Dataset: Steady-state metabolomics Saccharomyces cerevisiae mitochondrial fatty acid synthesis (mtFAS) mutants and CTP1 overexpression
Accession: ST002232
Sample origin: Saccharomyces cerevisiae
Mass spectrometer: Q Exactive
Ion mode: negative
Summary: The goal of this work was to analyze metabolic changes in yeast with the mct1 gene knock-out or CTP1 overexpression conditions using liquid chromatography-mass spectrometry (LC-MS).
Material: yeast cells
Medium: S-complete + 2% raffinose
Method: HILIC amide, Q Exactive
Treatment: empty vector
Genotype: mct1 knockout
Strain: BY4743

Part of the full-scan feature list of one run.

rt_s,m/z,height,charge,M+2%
344,81.046,3.8e6,-,-
345,90.010,1.8e7,-,-
345,116.026,1.3e7,1,-
345,120.021,7.3e6,-,-
345,147.031,6.9e6,-,-
345,169.052,6.4e6,-,-
345,170.047,4.5e6,-,-
345,141.021,3.4e6,-,-
345,134.895,1.2e7,-,-
345,234.956,8.4e6,-,-
345,136.892,3.7e6,-,-
346,528.286,5.4e6,-,-
348,82.030,5.0e6,-,-
348,134.895,1.5e7,-,-
348,302.066,8.7e6,1,39
348,254.116,5.9e6,-,-
348,136.892,4.6e6,-,-
348,366.015,4.7e6,-,-
349,135.035,7.4e6,-,-
349,106.045,4.2e6,-,-
350,105.046,1.6e7,1,-
350,134.036,1.6e7,-,-
350,90.010,1.6e7,1,-
350,124.052,1.5e7,-,-
350,148.052,1.4e7,1,-
350,116.026,1.4e7,1,4
350,144.057,1.4e7,-,-
350,163.063,1.3e7,-,-
350,147.068,1.2e7,-,-
350,122.036,1.1e7,-,-
350,150.067,1.0e7,1,-
350,136.052,1.0e7,1,-
350,89.015,1.0e7,-,-
350,146.036,9.6e6,1,-
350,146.073,9.3e6,1,-
350,175.063,9.1e6,-,-
350,183.068,8.4e6,1,16
350,156.057,8.3e6,1,28
350,173.047,8.3e6,-,-
350,173.083,8.1e6,-,-
350,123.057,8.1e6,1,-
350,210.079,7.8e6,-,-
350,162.067,7.4e6,1,-
350,82.030,7.4e6,-,-
350,160.052,7.2e6,-,-
350,187.063,7.1e6,-,-
350,196.063,6.8e6,-,-
350,185.083,6.8e6,-,-
350,155.037,6.7e6,-,-
350,169.052,6.6e6,-,-
350,184.063,6.6e6,1,-
350,189.078,6.4e6,-,-
350,95.025,6.4e6,-,-
350,115.030,6.3e6,1,17
350,119.025,6.1e6,-,-
350,200.094,5.8e6,-,-
350,143.036,5.5e6,-,-
350,120.021,5.5e6,-,-
350,212.094,5.3e6,1,-
350,161.083,5.3e6,-,-
350,177.078,5.2e6,-,-
350,202.074,5.2e6,-,-
350,214.073,5.0e6,1,-
350,147.031,4.8e6,-,-
350,81.046,4.7e6,-,-
350,159.031,4.7e6,-,-
350,158.073,4.5e6,-,-
350,182.047,4.5e6,-,-
350,110.036,4.2e6,-,-
350,158.047,4.1e6,-,-
350,158.036,4.1e6,-,-
350,119.062,4.0e6,-,-
350,174.067,4.0e6,-,-
350,211.074,3.9e6,-,-
350,239.105,3.8e6,-,-
350,170.047,3.8e6,-,-
350,216.089,3.7e6,-,-
350,228.089,3.7e6,-,-
350,108.057,3.6e6,-,-
350,117.021,3.6e6,-,-
350,141.021,3.6e6,-,-
350,108.021,3.6e6,-,-
350,224.094,3.5e6,-,-
350,104.026,3.5e6,-,-
350,135.057,3.5e6,-,-
350,134.073,3.5e6,-,-
350,130.046,3.4e6,-,-
350,172.052,3.3e6,-,-
351,134.895,1.1e7,-,-
351,136.892,3.6e6,-,-
351,266.089,1.6e7,-,-
351,135.035,4.1e6,-,-
352,302.066,4.9e6,1,-
352,309.095,4.2e6,-,-
353,121.052,1.8e7,-,-
353,135.057,3.4e6,-,-
353,201.078,4.0e6,-,-
356,105.046,1.1e7,-,-
356,396.215,5.1e6,-,-
357,408.133,7.0e6,-,-
357,326.110,4.9e6,-,-
357,366.014,4.4e6,-,-
357,245.078,4.3e6,-,-
357,134.895,1.5e7,-,-
357,96.960,9.7e6,-,-
357,136.892,4.5e6,-,-
357,133.055,4.5e6,-,-
357,134.054,3.4e6,-,-
357,150.067,6.9e6,-,-
359,134.895,1.4e7,-,-
359,136.892,4.6e6,-,-
360,96.960,1.1e7,-,-
360,82.030,4.1e6,-,-
360,470.252,3.5e6,-,-
360,408.133,4.0e6,-,-
361,407.220,1.1e7,-,-
362,597.305,1.3e7,1,8
362,368.184,3.8e6,1,-
362,83.025,1.3e7,-,-
362,124.052,7.0e6,-,-
362,95.025,4.3e6,-,-
362,107.025,4.3e6,-,-
362,217.003,4.0e6,-,-
362,82.030,3.9e6,-,-
363,134.895,7.6e6,-,-
363,91.030,1.7e7,1,-
363,83.025,1.4e7,-,-
363,132.057,1.4e7,1,16
363,120.057,1.0e7,1,-
363,571.290,9.8e6,1,6
363,145.052,8.8e6,-,-
363,148.052,8.7e6,1,-
363,134.036,8.2e6,-,-
363,105.046,8.1e6,-,-
363,124.052,7.5e6,-,-
363,131.037,7.5e6,1,-
363,171.068,7.4e6,-,-
363,157.052,7.2e6,-,-
363,122.036,6.7e6,-,-
363,92.026,5.9e6,-,-
363,136.052,5.9e6,-,-
363,107.037,5.9e6,-,-
363,159.068,5.3e6,-,-
363,116.026,5.2e6,-,-
363,90.010,5.1e6,-,-
363,144.057,4.9e6,-,-
363,95.025,4.9e6,-,-
363,107.025,4.8e6,-,-
363,163.063,4.7e6,-,-
363,123.057,4.6e6,-,-
363,150.067,4.6e6,-,-
363,121.052,4.4e6,-,-
363,175.063,4.0e6,-,-
363,146.036,3.9e6,-,-
363,82.030,3.8e6,-,-
363,89.015,3.7e6,-,-
363,162.067,3.6e6,-,-
363,160.052,3.5e6,-,-
364,91.030,6.1e6,-,-
364,83.025,5.9e6,-,-
364,148.052,3.5e6,-,-
365,494.253,6.6e6,1,-
365,96.960,5.2e6,-,-
366,83.025,6.9e6,-,-
366,91.030,6.5e6,1,-
366,132.057,4.8e6,1,-
366,148.052,4.7e6,1,-
366,134.036,4.5e6,1,-
366,122.036,4.3e6,-,-
366,120.057,3.4e6,-,-
367,83.025,5.3e6,-,-
367,122.036,3.4e6,-,-
367,134.895,7.3e6,-,-
367,569.273,5.6e6,-,-
367,515.226,5.2e6,1,6
367,494.253,4.6e6,1,-
368,83.025,4.9e6,-,-
368,91.030,4.4e6,-,-
368,122.025,3.6e6,1,-
368,515.226,5.3e6,1,-
368,217.003,4.0e6,-,-
369,111.020,1.1e7,-,-
369,155.010,6.8e6,1,-
372,89.025,8.0e6,-,-
373,487.195,1.0e7,1,4
373,333.009,7.5e6,1,-
373,210.945,4.7e6,-,-
373,254.935,1.8e7,-,-
373,89.025,1.5e7,-,-
373,134.895,4.5e6,-,-
375,89.025,6.9e6,-,-
376,254.935,2.0e7,-,-
376,333.009,8.4e6,1,-
376,210.945,6.3e6,-,-
376,487.195,5.0e6,1,-
376,231.068,4.5e6,-,-
377,89.025,1.3e7,-,-
377,254.935,2.0e7,-,-
377,210.945,5.6e6,1,-
377,333.009,7.9e6,1,3
378,89.025,2.0e7,1,15
379,133.051,3.8e6,1,-
380,133.051,1.2e7,1,-
380,254.935,9.4e6,-,-
380,134.895,6.5e6,-,-
383,155.010,1.4e7,-,-
383,333.009,5.6e6,1,3
383,89.025,1.3e7,-,-
383,134.048,4.1e6,1,-
383,134.895,9.1e6,-,-
385,133.051,1.1e7,-,-
391,268.077,5.8e6,-,-
392,91.030,4.1e6,-,-
392,83.025,4.0e6,-,-
392,132.057,3.5e6,-,-
393,385.178,9.1e6,-,-
397,144.103,4.0e6,1,-
397,217.003,5.9e6,1,-
397,384.182,9.7e6,-,-
397,376.142,7.7e6,1,3
397,442.105,4.5e6,1,6
399,133.051,9.7e6,-,-
399,215.083,4.9e6,1,-
401,318.028,7.7e6,1,-
401,134.895,4.8e6,-,-
406,116.051,6.7e6,-,-
407,111.020,7.6e6,-,-
407,160.062,1.6e7,1,-
408,133.051,7.7e6,-,-
408,117.020,7.2e6,-,-
408,219.077,6.6e6,-,-
408,98.025,6.1e6,-,-
408,75.009,6.0e6,-,-
408,133.015,4.9e6,-,-
409,175.061,7.5e6,1,-
409,134.865,4.8e6,-,-
410,116.036,1.9e7,1,5
410,111.020,1.7e7,-,-
410,134.895,1.5e7,-,-
410,74.025,1.2e7,-,-
410,155.010,8.1e6,1,-
410,132.868,7.9e6,-,-
410,133.051,7.5e6,-,-
410,188.039,5.8e6,1,-
410,163.061,4.6e6,-,-
410,136.892,4.6e6,-,-
410,203.073,3.8e6,-,-
410,142.051,8.7e6,-,-
411,332.146,1.5e7,1,-
411,445.128,1.1e7,1,6
411,272.997,1.1e7,1,-
411,231.077,9.5e6,-,-
411,429.154,9.4e6,1,-
411,259.018,9.4e6,1,-
411,241.007,9.2e6,1,-
411,288.060,5.1e6,-,-
411,261.028,4.4e6,-,-
411,217.119,4.0e6,-,-
411,209.049,3.9e6,-,-
411,142.066,8.3e6,-,-
411,115.921,7.6e6,-,-
411,100.934,5.4e6,-,-
411,157.062,3.8e6,-,-
411,111.020,1.3e7,1,7
411,116.929,9.3e6,-,-
411,126.020,3.7e6,-,-
412,424.081,4.8e6,-,-
412,204.080,4.4e6,-,-
412,205.089,3.9e6,-,-
413,180.067,1.2e7,1,-
413,196.061,3.7e6,-,-
413,159.093,1.6e7,-,-
413,242.003,6.1e6,-,-
413,72.009,5.1e6,-,-
413,186.056,4.0e6,-,-
413,165.069,3.3e6,-,-
413,219.077,1.6e7,1,-
413,192.067,8.5e6,1,-
413,589.160,5.8e6,1,43
413,628.171,5.7e6,1,40
413,103.056,5.5e6,1,-
413,667.182,4.5e6,1,39
413,235.072,4.2e6,-,-
414,194.950,2.1e7,-,-
414,257.951,8.0e6,1,-
414,254.956,4.0e6,-,-
415,315.058,1.4e7,-,-
415,203.074,3.7e6,-,-
416,114.020,1.5e7,-,-
416,482.181,6.4e6,1,34
416,555.176,5.9e6,-,-
416,353.014,5.4e6,-,-
416,257.951,4.8e6,-,-
416,521.192,4.2e6,1,-
416,96.009,4.2e6,-,-
416,390.097,3.8e6,-,-
416,516.165,3.4e6,-,-
417,219.077,6.6e6,-,-
418,482.180,5.6e6,-,-
419,406.110,1.3e7,-,-
419,238.940,1.2e7,-,-
419,129.033,4.3e6,-,-
419,295.033,3.7e6,-,-
419,317.045,9.1e6,1,-
419,521.191,4.1e6,-,-
419,349.034,3.9e6,-,-
419,388.045,3.7e6,-,-
420,298.963,1.3e7,1,-
420,279.060,4.8e6,-,-
420,448.122,4.3e6,1,-
420,227.961,1.5e7,-,-
420,126.020,3.3e6,-,-
421,98.025,4.0e6,-,-
421,144.046,4.6e6,-,-
421,162.077,4.0e6,-,-
422,91.030,6.5e6,-,-
422,146.083,6.2e6,-,-
422,107.037,5.1e6,-,-
422,157.052,4.6e6,-,-
422,171.067,3.4e6,-,-
422,175.061,1.8e7,1,-
422,287.052,1.6e7,1,-
422,256.950,1.0e7,-,-
422,261.028,8.8e6,-,-
422,135.030,5.7e6,-,-
422,209.950,4.7e6,-,-
422,247.093,3.8e6,-,-
422,401.093,3.7e6,-,-
422,283.164,9.8e6,-,-
422,115.921,9.4e6,-,-
422,360.107,6.6e6,-,-
422,100.934,6.1e6,-,-
424,132.092,1.1e7,1,-
424,317.101,1.0e7,-,-
424,319.097,4.4e6,-,-
424,363.107,3.5e6,-,-
424,283.164,1.3e7,1,-
424,377.123,1.2e7,1,43
424,227.961,1.1e7,-,-
424,299.138,1.1e7,1,6
424,360.107,6.8e6,1,48
425,162.077,5.0e6,-,-
425,107.037,4.0e6,-,-
425,98.025,3.4e6,-,-
425,131.095,1.4e7,-,-
426,113.036,1.9e7,-,-
426,130.096,4.0e6,-,-
426,132.092,7.3e6,-,-
426,134.047,4.3e6,-,-
427,116.929,1.4e7,-,-
429,96.960,4.2e6,-,-
429,83.025,3.7e6,-,-
430,111.020,9.4e6,-,-
430,134.895,1.7e7,-,-
430,175.061,1.2e7,1,-
430,227.961,1.0e7,-,-
430,136.892,4.8e6,-,-
430,135.030,4.1e6,-,-
430,133.051,3.6e6,-,-
430,155.010,3.5e6,-,-
431,111.020,4.5e6,-,-
433,111.020,4.0e6,-,-
438,282.084,2.0e7,-,-
438,89.025,1.6e7,-,-
438,366.109,1.2e7,-,-
438,116.929,1.1e7,-,-
438,175.061,9.5e6,-,-
438,136.892,9.1e6,-,-
438,278.981,8.7e6,1,-
438,209.950,7.4e6,-,-
438,111.020,5.0e6,-,-
438,217.030,4.2e6,-,-
438,335.155,3.6e6,1,-
438,212.090,3.5e6,-,-
438,448.196,3.4e6,1,39
439,113.025,1.1e7,-,-
439,101.025,7.4e6,-,-
441,199.038,1.6e7,-,-
441,219.077,1.6e7,1,-
441,215.033,1.5e7,-,-
441,278.981,1.4e7,1,-
441,366.109,1.4e7,-,-
441,113.025,9.7e6,-,-
441,175.061,8.4e6,-,-
441,209.950,8.4e6,-,-
441,136.892,7.6e6,-,-
441,242.960,6.8e6,-,-
441,130.083,6.2e6,-,-
441,111.020,4.4e6,-,-
441,310.151,4.1e6,1,-
444,101.025,5.7e6,-,-
445,215.033,1.7e7,1,36
445,279.060,5.4e6,-,-
445,96.960,5.0e6,-,-
445,94.981,4.9e6,-,-
447,157.026,1.9e7,1,-
447,116.929,9.1e6,-,-
447,175.061,5.1e6,1,-
447,227.961,1.9e7,-,-
447,278.981,1.6e7,1,-
